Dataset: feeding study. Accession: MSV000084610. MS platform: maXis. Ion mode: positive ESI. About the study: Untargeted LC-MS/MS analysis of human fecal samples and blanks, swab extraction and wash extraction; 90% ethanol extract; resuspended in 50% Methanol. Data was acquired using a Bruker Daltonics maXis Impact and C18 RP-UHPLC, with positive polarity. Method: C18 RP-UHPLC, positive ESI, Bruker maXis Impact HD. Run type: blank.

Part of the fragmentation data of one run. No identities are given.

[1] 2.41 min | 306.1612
{"ms2": [[306.163, 100], [123.082, 22], [169.089, 20], [191.029, 13], [175.028, 13]]}

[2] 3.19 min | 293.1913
{"ms2": [[202.107, 100], [145.050, 68], [102.092, 53], [123.117, 37], [81.070, 20], [84.081, 13], [193.139, 9], [95.084, 8], [99.043, 8], [128.106, 7], [203.111, 7], [124.121, 7], [103.097, 5], [123.079, 5], [146.054, 5], [228.125, 5], [237.108, 5]]}

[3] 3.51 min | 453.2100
{"ms2": [[451.214, 100], [393.209, 23], [453.210, 14], [267.120, 14], [123.041, 7], [394.213, 6], [223.093, 5], [265.105, 5], [237.114, 5], [309.130, 4], [265.143, 4], [253.110, 4]]}

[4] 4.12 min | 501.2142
{"ms2": [[501.210, 100], [209.079, 21], [123.041, 11], [283.118, 11], [197.077, 11], [139.007, 10], [137.057, 9], [341.155, 8], [281.137, 8], [267.126, 7], [237.109, 7], [239.128, 7], [251.127, 6], [498.283, 6], [196.103, 6], [213.105, 5], [223.095, 5], [499.255, 5]]}

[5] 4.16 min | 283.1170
{"ms2": [[105.034, 100], [160.992, 16], [123.081, 15], [193.084, 13], [179.002, 11], [215.022, 10], [105.069, 9], [149.060, 9], [97.065, 9], [197.016, 8], [106.036, 8], [113.062, 7], [161.098, 7], [107.052, 7], [123.118, 6], [183.023, 6], [119.087, 6], [181.045, 6]]}

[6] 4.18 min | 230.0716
{"ms2": [[105.034, 100], [149.060, 64], [179.002, 15], [160.991, 13], [197.014, 12], [215.024, 9], [150.064, 9], [106.038, 9], [77.039, 6]]}

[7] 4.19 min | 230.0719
{"ms2": [[105.035, 100], [149.061, 77], [197.012, 12], [97.066, 9], [106.038, 9], [150.063, 7], [123.083, 6], [95.051, 5], [139.009, 5], [160.990, 5], [147.984, 4]]}

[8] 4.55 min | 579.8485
{"ms2": [[209.078, 100], [123.044, 97], [133.087, 96], [123.081, 94], [293.142, 82], [197.081, 73], [223.096, 61], [271.112, 61], [221.137, 60], [283.117, 58], [359.173, 56], [299.111, 53], [179.074, 49], [251.094, 48], [301.101, 48], [311.146, 47], [335.148, 47], [220.066, 46]]}

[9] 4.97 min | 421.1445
{"ms2": [[421.145, 100], [123.079, 12], [111.081, 10], [419.245, 9], [261.112, 9], [139.004, 8], [153.090, 8], [157.017, 8], [237.108, 7], [159.117, 7], [175.028, 7], [123.044, 6], [131.068, 6], [109.101, 6], [169.085, 6], [209.076, 6], [121.099, 5], [97.064, 5]]}

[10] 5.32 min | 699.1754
{"ms2": [[133.087, 100], [124.082, 40], [89.062, 35], [177.113, 35], [102.069, 22], [146.096, 16], [87.045, 15], [123.043, 10], [221.142, 10], [209.080, 9], [197.080, 9], [155.100, 9], [137.060, 9], [97.064, 8], [166.090, 8], [80.055, 7], [123.081, 7], [73.031, 7]]}

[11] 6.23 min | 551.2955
{"ms2": [[551.296, 100], [123.039, 30], [123.080, 20], [193.084, 17], [453.330, 15], [181.080, 15], [197.073, 14], [179.065, 14], [295.112, 13], [309.126, 13], [307.151, 13], [99.043, 12], [115.073, 11], [137.095, 11], [223.092, 10], [249.107, 10], [179.106, 10], [323.139, 9]]}

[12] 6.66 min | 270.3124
{"ms2": [[270.312, 100], [186.219, 31], [123.076, 3], [137.093, 3], [187.222, 3], [102.127, 2], [184.205, 2], [151.111, 2], [135.078, 2], [85.065, 2], [111.080, 2], [157.017, 2], [119.084, 1], [109.063, 1], [155.067, 1]]}

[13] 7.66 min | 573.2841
{"ms2": [[123.039, 100], [329.153, 90], [137.057, 86], [197.077, 81], [237.107, 65], [139.072, 61], [123.080, 59], [255.119, 58], [183.062, 54], [295.149, 53], [195.095, 52], [267.116, 49], [193.081, 45], [311.145, 45], [181.082, 44], [111.081, 43], [209.075, 43], [179.101, 38]]}

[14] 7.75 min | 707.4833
{"ms2": [[707.483, 100], [123.041, 9], [255.115, 5], [181.082, 5], [329.153, 5], [209.078, 4], [251.121, 4], [237.107, 4], [123.078, 4], [705.358, 3], [137.055, 3], [193.081, 3], [267.115, 3], [403.188, 3], [387.198, 3], [309.126, 3], [293.132, 3], [223.091, 3]]}

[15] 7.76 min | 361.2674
{"ms2": [[361.266, 100], [97.064, 15], [123.077, 14], [119.087, 14], [155.067, 10], [125.058, 9], [113.059, 9], [155.087, 9], [151.072, 8], [111.043, 7], [139.004, 7], [101.059, 7], [245.114, 6], [163.071, 6], [110.068, 6], [275.159, 6], [121.099, 6], [133.098, 6]]}

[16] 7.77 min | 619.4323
{"ms2": [[539.999, 100], [619.433, 96], [477.984, 40], [558.009, 36], [393.967, 21], [475.986, 20], [455.983, 19], [415.968, 18], [413.973, 16], [331.950, 11], [351.956, 10], [541.003, 8], [353.952, 8], [457.979, 7], [289.941, 7], [395.962, 6], [290.927, 6], [329.954, 5]]}

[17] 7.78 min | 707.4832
{"ms2": [[707.483, 100], [123.040, 10], [181.080, 8], [197.077, 7], [123.080, 5], [137.058, 5], [179.068, 4], [249.106, 4], [223.091, 4], [179.104, 4], [195.099, 4], [211.092, 4], [237.108, 4], [705.347, 4], [295.153, 3], [281.128, 3], [267.121, 3], [403.192, 3]]}

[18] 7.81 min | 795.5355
{"ms2": [[795.535, 100], [123.042, 7], [181.080, 6], [311.146, 5], [267.121, 5], [197.077, 5], [137.056, 5], [255.118, 5], [97.063, 5], [209.075, 4], [139.071, 4], [397.180, 3], [179.065, 3], [193.079, 3], [251.121, 3], [271.110, 3], [439.227, 3], [237.109, 3]]}

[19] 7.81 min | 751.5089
{"ms2": [[751.510, 100], [209.076, 5], [223.093, 5], [137.057, 4], [237.107, 3], [123.041, 3], [181.083, 3], [311.144, 3], [329.153, 3], [211.091, 3], [179.104, 3], [123.080, 2], [111.079, 2], [197.078, 2], [251.123, 2], [325.158, 2], [385.181, 2], [365.192, 2]]}

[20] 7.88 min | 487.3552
{"ms2": [[487.356, 100], [181.083, 5], [123.079, 5], [123.041, 4], [209.078, 4], [165.087, 2], [111.078, 2], [169.086, 2], [109.100, 2], [137.093, 2], [267.118, 2], [237.108, 2], [137.057, 2], [195.097, 2], [235.127, 2], [95.085, 2], [149.059, 2], [285.129, 2]]}

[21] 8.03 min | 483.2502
{"ms2": [[123.041, 100], [223.091, 77], [267.117, 70], [181.079, 68], [123.079, 66], [235.131, 65], [109.098, 63], [209.076, 59], [237.106, 51], [295.151, 49], [137.058, 48], [149.130, 46], [195.096, 45], [95.084, 42], [97.064, 42], [177.087, 41], [179.103, 41], [351.175, 41]]}

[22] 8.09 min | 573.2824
{"ms2": [[123.041, 100], [329.152, 96], [197.079, 76], [123.079, 69], [181.082, 64], [137.055, 64], [237.108, 52], [327.140, 47], [195.096, 47], [209.075, 45], [311.142, 41], [251.123, 38], [271.114, 36], [97.064, 35], [255.117, 33], [295.150, 32], [139.072, 31], [325.157, 31]]}

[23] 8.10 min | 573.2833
{"ms2": [[237.107, 100], [329.154, 85], [197.077, 85], [181.083, 85], [137.057, 71], [123.040, 70], [327.139, 58], [255.119, 51], [311.144, 50], [323.141, 48], [123.080, 47], [209.077, 47], [139.072, 44], [99.044, 44], [195.098, 44], [137.095, 41], [253.103, 36], [183.062, 35]]}

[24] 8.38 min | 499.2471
{"ms2": [[497.273, 100], [441.211, 32], [123.041, 29], [179.065, 21], [237.108, 20], [181.081, 20], [253.138, 18], [255.117, 17], [209.076, 17], [197.075, 16], [109.101, 15], [235.128, 15], [137.055, 15], [179.105, 14], [267.118, 14], [195.097, 14], [151.072, 13], [113.059, 13]]}

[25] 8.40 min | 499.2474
{"ms2": [[497.274, 100], [123.042, 46], [441.211, 42], [181.083, 37], [179.103, 34], [237.108, 32], [197.077, 32], [123.079, 30], [195.098, 27], [255.118, 26], [139.073, 23], [179.065, 21], [267.118, 19], [295.149, 19], [309.128, 19], [193.082, 17], [253.105, 17], [223.092, 17]]}

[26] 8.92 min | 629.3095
{"ms2": [[123.041, 100], [329.154, 73], [137.057, 57], [181.082, 56], [209.076, 51], [237.107, 47], [197.076, 46], [311.146, 45], [123.080, 44], [195.097, 40], [255.120, 34], [323.144, 32], [295.150, 30], [385.182, 28], [325.159, 26], [179.068, 25], [223.091, 24], [341.153, 24]]}

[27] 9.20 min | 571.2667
{"ms2": [[123.040, 100], [195.096, 56], [137.056, 55], [267.118, 52], [181.083, 51], [209.077, 51], [193.083, 48], [329.152, 48], [197.077, 40], [237.108, 38], [255.118, 38], [295.149, 35], [123.079, 32], [253.105, 31], [183.061, 31], [235.130, 29], [569.288, 29], [269.132, 27]]}

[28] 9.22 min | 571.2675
{"ms2": [[123.040, 100], [329.155, 54], [181.082, 52], [197.076, 50], [195.098, 48], [209.077, 47], [123.081, 40], [325.162, 40], [311.144, 40], [237.108, 38], [137.057, 38], [139.072, 36], [193.082, 36], [251.126, 32], [235.127, 28], [307.152, 27], [253.104, 27], [255.119, 26]]}

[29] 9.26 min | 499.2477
{"ms2": [[123.040, 100], [237.109, 79], [181.081, 63], [195.098, 47], [197.076, 46], [137.056, 46], [109.100, 39], [179.069, 39], [183.062, 39], [209.077, 37], [255.117, 36], [223.093, 36], [123.080, 35], [251.125, 35], [497.230, 31], [253.102, 28], [235.132, 28], [325.157, 27]]}

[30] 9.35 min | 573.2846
{"ms2": [[123.040, 100], [197.076, 55], [329.154, 50], [137.057, 48], [181.082, 48], [195.097, 44], [237.107, 40], [325.159, 32], [311.146, 31], [209.076, 30], [123.079, 28], [223.093, 28], [251.124, 27], [179.065, 27], [255.118, 26], [267.116, 26], [193.082, 25], [327.135, 25]]}

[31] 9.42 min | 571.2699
{"ms2": [[123.041, 100], [329.155, 70], [137.055, 68], [181.083, 67], [311.144, 59], [197.077, 51], [237.108, 51], [209.077, 51], [195.097, 50], [569.291, 47], [295.153, 44], [255.121, 41], [251.126, 32], [123.079, 31], [267.118, 31], [223.092, 30], [325.155, 29], [211.091, 28]]}

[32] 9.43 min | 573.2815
{"ms2": [[123.041, 100], [181.082, 78], [329.153, 74], [255.118, 61], [137.055, 59], [209.077, 52], [179.102, 44], [195.098, 43], [237.109, 40], [573.286, 39], [123.081, 39], [197.078, 37], [223.094, 35], [311.146, 35], [211.093, 33], [235.130, 33], [139.072, 32], [295.147, 32]]}

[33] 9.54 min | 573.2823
{"ms2": [[123.041, 100], [329.157, 81], [197.077, 68], [181.082, 68], [137.056, 67], [255.119, 65], [123.080, 56], [195.098, 48], [97.065, 44], [311.147, 42], [237.107, 41], [193.084, 41], [571.268, 40], [209.077, 39], [235.130, 35], [211.095, 34], [267.118, 34], [179.104, 33]]}

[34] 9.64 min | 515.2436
{"ms2": [[123.041, 100], [137.057, 65], [181.082, 63], [209.077, 58], [195.098, 56], [237.108, 53], [197.079, 52], [267.118, 49], [255.119, 48], [193.083, 42], [256.262, 38], [123.080, 37], [223.094, 33], [253.104, 31], [513.259, 31], [211.095, 29], [235.129, 29], [251.123, 29]]}

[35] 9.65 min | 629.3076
{"ms2": [[329.155, 100], [123.041, 80], [181.084, 73], [137.057, 71], [209.077, 66], [323.145, 65], [255.120, 65], [197.077, 64], [341.155, 51], [179.067, 47], [311.144, 46], [195.098, 46], [313.160, 43], [295.149, 42], [123.081, 40], [627.490, 38], [139.074, 35], [235.131, 35]]}

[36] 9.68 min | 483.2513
{"ms2": [[123.040, 100], [237.106, 69], [179.067, 40], [123.079, 39], [181.082, 38], [195.098, 38], [193.082, 35], [255.118, 33], [109.100, 33], [483.251, 32], [223.092, 31], [251.122, 31], [209.077, 31], [267.119, 31], [481.247, 31], [97.067, 30], [139.074, 30], [277.141, 29]]}

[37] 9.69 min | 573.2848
{"ms2": [[329.155, 100], [123.041, 84], [571.468, 83], [197.077, 75], [181.081, 74], [237.107, 63], [209.077, 60], [137.057, 58], [255.118, 57], [195.098, 55], [123.079, 52], [311.144, 44], [223.094, 40], [183.060, 37], [193.081, 36], [571.427, 35], [235.131, 32], [295.149, 32]]}

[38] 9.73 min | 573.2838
{"ms2": [[123.041, 100], [571.464, 85], [329.153, 66], [197.077, 60], [195.099, 58], [181.082, 49], [255.118, 48], [237.108, 46], [311.144, 42], [209.077, 41], [137.056, 38], [123.080, 37], [179.067, 29], [295.148, 29], [267.120, 29], [109.101, 28], [193.081, 27], [309.166, 24]]}

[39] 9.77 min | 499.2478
{"ms2": [[123.041, 100], [123.080, 92], [237.108, 80], [181.082, 76], [255.120, 63], [251.124, 57], [197.077, 56], [179.066, 56], [295.151, 49], [195.096, 49], [209.077, 45], [499.249, 43], [193.083, 43], [223.093, 40], [177.087, 39], [137.058, 39], [309.164, 34], [109.100, 34]]}

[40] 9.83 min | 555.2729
{"ms2": [[123.042, 100], [237.108, 82], [181.082, 67], [195.098, 59], [123.078, 57], [295.151, 56], [209.078, 48], [311.143, 48], [193.083, 47], [235.129, 45], [251.123, 43], [179.067, 43], [137.057, 42], [309.129, 38], [223.092, 36], [295.115, 35], [553.294, 32], [255.118, 32]]}

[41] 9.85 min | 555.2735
{"ms2": [[181.083, 100], [123.041, 97], [209.078, 74], [237.107, 64], [295.148, 57], [197.077, 52], [193.082, 50], [255.119, 50], [311.144, 50], [123.079, 49], [195.097, 47], [179.067, 43], [295.111, 41], [221.114, 39], [251.122, 39], [137.057, 38], [235.129, 37], [553.295, 36]]}

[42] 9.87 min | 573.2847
{"ms2": [[123.041, 100], [197.077, 54], [329.154, 42], [195.099, 42], [137.056, 41], [237.108, 41], [181.082, 40], [255.118, 40], [571.464, 38], [123.080, 30], [209.077, 29], [573.290, 28], [311.145, 28], [313.159, 27], [267.120, 23], [193.083, 22], [121.100, 21], [139.074, 21]]}

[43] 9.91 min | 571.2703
{"ms2": [[123.041, 100], [181.083, 76], [209.077, 74], [137.056, 62], [329.154, 62], [237.109, 61], [197.076, 56], [195.098, 54], [255.117, 48], [311.146, 46], [193.084, 43], [123.079, 42], [251.125, 39], [569.286, 38], [295.148, 36], [325.161, 35], [323.145, 34], [267.118, 34]]}

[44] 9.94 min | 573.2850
{"ms2": [[123.041, 100], [329.155, 87], [197.077, 70], [181.083, 70], [137.057, 66], [237.107, 66], [571.465, 66], [255.119, 66], [195.099, 53], [123.080, 44], [267.116, 43], [311.144, 36], [207.097, 35], [209.077, 35], [253.103, 34], [325.162, 33], [97.064, 33], [271.112, 32]]}

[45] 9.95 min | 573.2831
{"ms2": [[123.041, 100], [197.079, 81], [181.083, 66], [237.108, 65], [329.154, 63], [123.079, 58], [255.119, 58], [571.468, 57], [137.057, 51], [209.076, 44], [193.084, 43], [195.098, 38], [311.146, 37], [267.119, 35], [571.299, 35], [295.151, 34], [139.074, 30], [313.158, 29]]}

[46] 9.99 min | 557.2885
{"ms2": [[123.042, 100], [181.083, 75], [137.056, 67], [237.108, 62], [209.078, 62], [123.080, 56], [295.149, 55], [195.099, 53], [267.120, 42], [311.146, 42], [197.078, 40], [557.288, 37], [183.061, 34], [313.160, 32], [295.116, 32], [251.123, 31], [97.064, 31], [253.107, 30]]}

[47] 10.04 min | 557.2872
{"ms2": [[123.041, 100], [181.082, 89], [295.150, 78], [123.080, 67], [137.057, 65], [237.108, 62], [197.077, 54], [195.100, 48], [209.077, 40], [255.118, 40], [221.115, 39], [235.131, 39], [179.105, 36], [557.291, 34], [555.278, 33], [329.154, 32], [223.092, 30], [253.139, 29]]}

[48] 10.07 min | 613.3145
{"ms2": [[123.042, 100], [181.083, 67], [329.154, 67], [255.120, 60], [209.078, 53], [137.057, 52], [341.154, 50], [311.145, 46], [237.107, 45], [197.077, 42], [295.151, 41], [123.080, 39], [195.098, 39], [323.146, 36], [183.062, 34], [253.103, 32], [179.105, 30], [177.087, 29]]}

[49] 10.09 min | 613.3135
{"ms2": [[123.041, 100], [329.155, 90], [237.108, 75], [311.145, 74], [181.082, 69], [123.080, 63], [255.119, 54], [295.152, 53], [209.077, 53], [195.098, 52], [341.155, 49], [193.081, 49], [253.104, 47], [197.077, 44], [325.162, 43], [137.058, 40], [307.151, 39], [309.166, 38]]}

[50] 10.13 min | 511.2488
{"ms2": [[123.041, 100], [181.082, 80], [267.119, 63], [237.109, 59], [137.057, 49], [209.077, 47], [123.080, 45], [137.095, 43], [109.100, 42], [283.263, 42], [193.083, 42], [113.059, 41], [256.262, 41], [509.258, 39], [197.077, 37], [251.125, 36], [121.101, 33], [223.094, 32]]}

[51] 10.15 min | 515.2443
{"ms2": [[123.041, 100], [123.080, 73], [181.082, 64], [137.056, 59], [197.077, 48], [255.118, 46], [195.100, 45], [267.120, 44], [513.262, 38], [209.077, 38], [179.067, 36], [237.107, 35], [251.124, 33], [139.075, 33], [183.062, 33], [169.085, 32], [177.089, 29], [295.149, 28]]}

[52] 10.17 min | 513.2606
{"ms2": [[123.041, 100], [137.056, 77], [267.119, 68], [197.077, 62], [123.080, 60], [209.077, 60], [181.082, 58], [237.109, 52], [139.075, 46], [195.098, 45], [283.261, 44], [223.093, 42], [97.065, 42], [177.087, 41], [165.052, 41], [255.119, 40], [179.066, 38], [113.061, 37]]}

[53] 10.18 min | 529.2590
{"ms2": [[123.041, 100], [209.077, 60], [197.078, 50], [123.080, 49], [267.119, 48], [181.084, 44], [139.075, 42], [237.109, 39], [255.117, 37], [97.064, 37], [179.104, 35], [137.057, 33], [529.259, 33], [193.081, 29], [165.090, 28], [195.097, 27], [223.092, 25], [295.152, 25]]}

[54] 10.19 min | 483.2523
{"ms2": [[123.041, 100], [237.109, 86], [181.083, 64], [123.081, 54], [209.076, 51], [195.100, 47], [124.086, 46], [295.151, 42], [255.119, 40], [197.077, 36], [95.085, 36], [251.125, 35], [235.129, 34], [137.057, 34], [483.254, 32], [267.119, 31], [293.134, 29], [109.100, 28]]}

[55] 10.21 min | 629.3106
{"ms2": [[123.041, 100], [329.156, 82], [137.056, 53], [237.111, 50], [209.078, 50], [311.145, 48], [195.098, 46], [323.146, 46], [255.121, 43], [341.154, 41], [267.118, 40], [197.077, 39], [139.074, 38], [123.080, 36], [253.102, 36], [181.084, 33], [369.185, 33], [325.162, 30]]}

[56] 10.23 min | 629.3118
{"ms2": [[329.157, 100], [123.042, 86], [181.082, 55], [237.108, 52], [209.077, 49], [311.146, 41], [137.056, 40], [255.118, 40], [323.146, 37], [295.150, 37], [197.077, 36], [251.124, 36], [123.079, 36], [385.178, 35], [195.098, 35], [179.066, 28], [179.103, 28], [341.154, 28]]}

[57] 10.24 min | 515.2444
{"ms2": [[123.041, 100], [237.109, 65], [181.082, 64], [137.057, 63], [123.079, 61], [209.076, 58], [197.077, 56], [195.098, 46], [255.121, 42], [137.096, 42], [139.074, 38], [193.083, 37], [267.119, 36], [179.105, 34], [97.066, 32], [113.059, 32], [179.068, 30], [513.263, 29]]}

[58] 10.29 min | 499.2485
{"ms2": [[123.041, 100], [237.110, 67], [123.079, 66], [181.083, 60], [137.057, 60], [197.077, 54], [223.093, 50], [255.118, 48], [209.079, 42], [193.082, 41], [195.098, 40], [295.150, 39], [124.085, 37], [235.131, 32], [253.105, 31], [97.064, 31], [183.061, 30], [499.255, 29]]}

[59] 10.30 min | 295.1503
{"ms2": [[179.067, 100], [237.108, 99], [123.079, 46], [195.098, 28], [109.101, 23], [295.150, 22], [137.096, 18], [235.094, 16], [133.101, 15], [95.085, 14], [238.111, 13], [111.042, 13], [125.059, 13], [293.131, 13], [161.095, 12], [159.116, 12], [149.132, 12], [235.129, 12]]}

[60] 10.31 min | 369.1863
{"ms2": [[237.109, 100], [123.080, 65], [123.040, 57], [209.078, 49], [109.100, 43], [181.081, 39], [183.062, 37], [179.067, 36], [95.085, 29], [123.115, 28], [137.095, 28], [369.184, 27], [137.057, 27], [121.100, 25], [121.061, 24], [367.171, 23], [107.085, 23], [193.084, 21]]}

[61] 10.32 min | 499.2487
{"ms2": [[123.040, 100], [181.083, 84], [237.110, 82], [123.080, 81], [195.098, 69], [295.150, 65], [255.120, 61], [137.056, 59], [251.124, 53], [179.067, 48], [197.077, 47], [193.081, 46], [209.078, 42], [139.074, 39], [179.104, 38], [163.071, 38], [124.086, 36], [309.166, 34]]}

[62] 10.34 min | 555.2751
{"ms2": [[123.041, 100], [237.108, 74], [181.083, 65], [295.150, 58], [195.098, 55], [197.078, 43], [137.057, 41], [311.145, 39], [123.080, 39], [193.083, 38], [251.126, 35], [295.114, 34], [209.078, 34], [553.291, 34], [223.091, 33], [255.121, 30], [253.140, 30], [309.127, 27]]}

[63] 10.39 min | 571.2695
{"ms2": [[123.041, 100], [329.156, 91], [195.099, 81], [311.147, 72], [237.109, 69], [123.080, 65], [181.084, 65], [137.057, 63], [209.077, 56], [255.120, 53], [193.084, 53], [109.101, 50], [183.063, 49], [137.096, 49], [197.079, 48], [223.092, 48], [179.066, 45], [139.074, 43]]}

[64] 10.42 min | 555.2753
{"ms2": [[123.041, 100], [237.109, 77], [181.084, 69], [295.148, 69], [195.098, 66], [311.146, 57], [123.081, 55], [137.057, 51], [253.103, 47], [553.281, 43], [267.121, 41], [255.117, 38], [179.068, 35], [555.281, 34], [177.089, 33], [209.078, 32], [295.112, 31], [223.090, 31]]}

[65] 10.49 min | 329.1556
{"ms2": [[123.080, 100], [255.118, 64], [97.065, 49], [123.040, 45], [109.063, 44], [197.077, 42], [137.096, 36], [169.086, 34], [139.075, 30], [183.060, 29], [99.044, 25], [109.100, 24], [111.044, 24], [95.085, 22], [107.084, 21], [121.063, 21], [163.109, 20], [329.157, 20]]}

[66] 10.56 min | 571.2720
{"ms2": [[123.042, 100], [195.100, 72], [329.156, 70], [181.083, 67], [123.081, 56], [197.076, 52], [255.119, 52], [209.078, 50], [237.109, 49], [124.086, 48], [295.151, 39], [137.058, 37], [267.118, 37], [251.125, 37], [223.096, 35], [311.146, 31], [113.059, 31], [325.165, 30]]}

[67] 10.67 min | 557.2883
{"ms2": [[123.041, 100], [123.080, 99], [255.119, 64], [295.151, 55], [181.082, 54], [237.109, 51], [197.077, 47], [193.084, 45], [195.097, 44], [97.065, 43], [124.085, 40], [211.093, 39], [179.104, 37], [139.075, 33], [209.078, 33], [235.130, 32], [137.096, 32], [137.057, 31]]}

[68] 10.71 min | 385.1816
{"ms2": [[123.080, 100], [255.120, 82], [123.042, 47], [97.065, 41], [183.062, 35], [121.101, 34], [124.086, 32], [197.076, 31], [137.058, 30], [181.083, 27], [95.085, 25], [109.101, 24], [237.110, 24], [179.066, 24], [121.062, 22], [137.095, 22], [99.043, 22], [111.080, 20]]}

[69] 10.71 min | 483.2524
{"ms2": [[124.087, 100], [123.079, 74], [123.041, 43], [237.109, 40], [195.101, 29], [109.101, 29], [181.083, 27], [483.253, 26], [481.239, 23], [209.077, 23], [293.135, 22], [137.096, 22], [139.074, 22], [295.149, 20], [221.113, 20], [197.078, 19], [123.116, 19], [177.089, 19]]}

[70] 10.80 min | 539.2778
{"ms2": [[282.278, 100], [123.081, 60], [123.042, 58], [124.086, 58], [237.107, 44], [109.101, 40], [295.151, 38], [193.083, 35], [281.295, 31], [97.064, 31], [121.101, 31], [181.083, 29], [539.279, 28], [123.116, 27], [283.282, 25], [137.094, 24], [99.042, 23], [223.094, 23]]}

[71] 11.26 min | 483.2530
{"ms2": [[124.087, 100], [123.080, 58], [237.109, 23], [123.042, 19], [139.074, 18], [181.083, 18], [97.065, 17], [295.152, 16], [109.100, 16], [179.104, 15], [483.257, 15], [293.136, 14], [221.114, 14], [481.269, 13], [195.100, 13], [125.093, 12], [179.069, 12], [121.101, 12]]}

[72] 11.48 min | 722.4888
{"ms2": [[607.389, 100], [551.326, 96], [495.266, 95], [663.450, 65], [608.392, 48], [552.330, 39], [664.455, 39], [496.268, 30], [439.202, 17], [685.436, 13], [609.394, 8], [553.332, 8], [665.457, 7], [97.065, 5], [329.156, 5], [181.083, 5], [123.081, 4], [195.100, 4]]}

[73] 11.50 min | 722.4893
{"ms2": [[607.388, 100], [551.326, 95], [495.264, 83], [663.451, 69], [608.393, 41], [552.329, 35], [664.455, 33], [496.267, 26], [439.202, 17], [685.434, 14], [553.332, 6], [665.457, 6], [609.394, 6], [497.270, 5], [440.201, 4]]}

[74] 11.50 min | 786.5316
{"ms2": [[124.086, 100], [607.388, 45], [551.328, 39], [663.451, 35], [495.262, 29], [608.395, 22], [664.455, 15], [552.331, 12], [496.268, 9], [123.080, 7], [122.095, 7], [125.091, 6], [125.058, 6], [137.057, 6], [665.454, 6], [123.042, 6], [443.228, 5], [609.394, 5]]}
